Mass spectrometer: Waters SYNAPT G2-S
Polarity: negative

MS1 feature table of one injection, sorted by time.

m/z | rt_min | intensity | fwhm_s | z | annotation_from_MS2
385.184 | 5.52 | 3.3e3 | 25 | - |
567.170 | 5.60 | 5.0e4 | 25 | 1 |
342.101 | 5.60 | 2.0e4 | 13 | - |
409.186 | 5.60 | 1.1e4 | 23 | - |
405.176 | 5.60 | 6.6e3 | 20 | - |
383.170 | 5.60 | 6.5e3 | 16 | - |
635.157 | 5.60 | 5.7e3 | 23 | - |
273.170 | 5.66 | 5.3e3 | 20 | 1 |
539.248 | 5.66 | 5.1e3 | 17 | - |
320.153 | 5.66 | 3.3e3 | 28 | - |
439.159 | 5.74 | 7.2e5 | 12 | 1 | C21H27O10-
462.144 | 5.74 | 2.7e4 | 12 | - |
199.097 | 5.74 | 8.7e3 | 20 | 1 | C10H15O4-
274.111 | 5.74 | 5.6e3 | 12 | - |
473.143 | 5.80 | 9.2e3 | 12 | - |
377.181 | 5.80 | 8.6e3 | 17 | - |
449.201 | 5.80 | 7.4e3 | 12 | - |
421.112 | 5.80 | 7.0e3 | 15 | - |
445.187 | 5.80 | 4.7e3 | 17 | 1 |
325.129 | 5.80 | 3.2e3 | 28 | - |
383.168 | 5.85 | 1.6e4 | 20 | - |
385.148 | 5.85 | 1.1e4 | 25 | 1 |
221.079 | 5.85 | 8.0e3 | 24 | 1 |
155.107 | 5.85 | 6.5e3 | 20 | - |
375.164 | 5.85 | 4.5e3 | 24 | - |
383.133 | 5.85 | 3.8e3 | 32 | - |
243.123 | 5.85 | 3.6e3 | 24 | - |
453.135 | 5.85 | 2.5e3 | 20 | - |
423.126 | 5.85 | 2.3e3 | 28 | - |
347.170 | 5.93 | 2.1e5 | 12 | 1 |
415.157 | 5.93 | 1.6e4 | 17 | - |
363.165 | 5.93 | 1.4e4 | 25 | - |
400.142 | 5.93 | 1.3e4 | 12 | - |
401.144 | 5.93 | 9.8e3 | 25 | 1 |
450.175 | 5.93 | 5.8e3 | 33 | - |
239.128 | 5.99 | 6.0e3 | 22 | - |
245.081 | 5.99 | 3.0e3 | 33 | - |
343.176 | 5.99 | 2.7e3 | 34 | - |
495.222 | 6.07 | 5.3e5 | 13 | - |
541.263 | 6.07 | 3.5e5 | 17 | 1 |
517.203 | 6.07 | 7.9e4 | 25 | - |
345.154 | 6.07 | 2.8e4 | 22 | 1 |
609.250 | 6.07 | 1.4e4 | 17 | - |
413.217 | 6.07 | 1.2e4 | 17 | - |
409.147 | 6.07 | 6.5e3 | 25 | 1 |
245.139 | 6.07 | 4.4e3 | 12 | - |
531.278 | 6.07 | 3.1e3 | 25 | - |
387.165 | 6.13 | 4.4e4 | 20 | 1 |
317.123 | 6.13 | 4.4e4 | 17 | - |
445.206 | 6.13 | 3.4e4 | 17 | - |
385.110 | 6.13 | 1.5e4 | 25 | - |
281.102 | 6.13 | 9.0e3 | 20 | - |
269.176 | 6.13 | 6.4e3 | 34 | - |
425.142 | 6.13 | 3.8e3 | 17 | - |
237.113 | 6.13 | 3.7e3 | 25 | - |
443.191 | 6.13 | 3.7e3 | 24 | - |
475.217 | 6.13 | 3.5e3 | 46 | 1 |
364.178 | 6.13 | 3.2e3 | 12 | - |
365.166 | 6.13 | 2.6e3 | 20 | - |
383.153 | 6.21 | 9.2e4 | 12 | 1 | C19H27O6S-
411.201 | 6.21 | 3.9e4 | 16 | 1 |
201.113 | 6.21 | 2.5e4 | 20 | - |
431.227 | 6.21 | 1.9e4 | 16 | 1 |
411.164 | 6.21 | 1.3e4 | 20 | - |
439.159 | 6.21 | 1.2e4 | 17 | 1 |
246.075 | 6.21 | 1.2e4 | 34 | 2 |
377.181 | 6.21 | 9.2e3 | 16 | - |
223.096 | 6.21 | 7.5e3 | 20 | - |
387.202 | 6.21 | 7.1e3 | 20 | - |
403.160 | 6.21 | 6.1e3 | 24 | - |
477.233 | 6.21 | 5.3e3 | 16 | 1 |
320.153 | 6.21 | 3.9e3 | 29 | - |
336.148 | 6.21 | 3.7e3 | 16 | - |
471.222 | 6.21 | 3.6e3 | 46 | - |
479.189 | 6.21 | 3.4e3 | 20 | - |
445.170 | 6.21 | 3.1e3 | 20 | - |
407.190 | 6.21 | 2.8e3 | 20 | - |
611.265 | 6.21 | 2.5e3 | 34 | - |
399.163 | 6.21 | 2.3e3 | 24 | - |
297.134 | 6.21 | 2.3e3 | 25 | - |
315.180 | 6.21 | 2.3e3 | 32 | - |
539.249 | 6.27 | 1.9e6 | 12 | 1 |
507.207 | 6.27 | 5.1e4 | 20 | 1 |
431.191 | 6.27 | 3.5e4 | 17 | 1 |
607.236 | 6.27 | 2.7e4 | 24 | - |
509.238 | 6.27 | 1.4e4 | 17 | 1 |
527.284 | 6.27 | 7.0e3 | 37 | - |
361.150 | 6.27 | 6.9e3 | 20 | - |
462.285 | 6.27 | 5.0e3 | 20 | - |
489.196 | 6.27 | 4.4e3 | 12 | - |
447.223 | 6.27 | 4.2e3 | 29 | - |
521.238 | 6.27 | 3.2e3 | 16 | - |
389.181 | 6.33 | 3.4e4 | 16 | 1 |
548.306 | 6.33 | 1.7e4 | 21 | - |
425.181 | 6.33 | 1.4e4 | 12 | - |
509.274 | 6.33 | 9.7e3 | 16 | - |
267.124 | 6.33 | 7.0e3 | 16 | - |
357.100 | 6.33 | 6.6e3 | 17 | - |
253.144 | 6.33 | 5.6e3 | 16 | - |
293.150 | 6.33 | 4.9e3 | 25 | - |
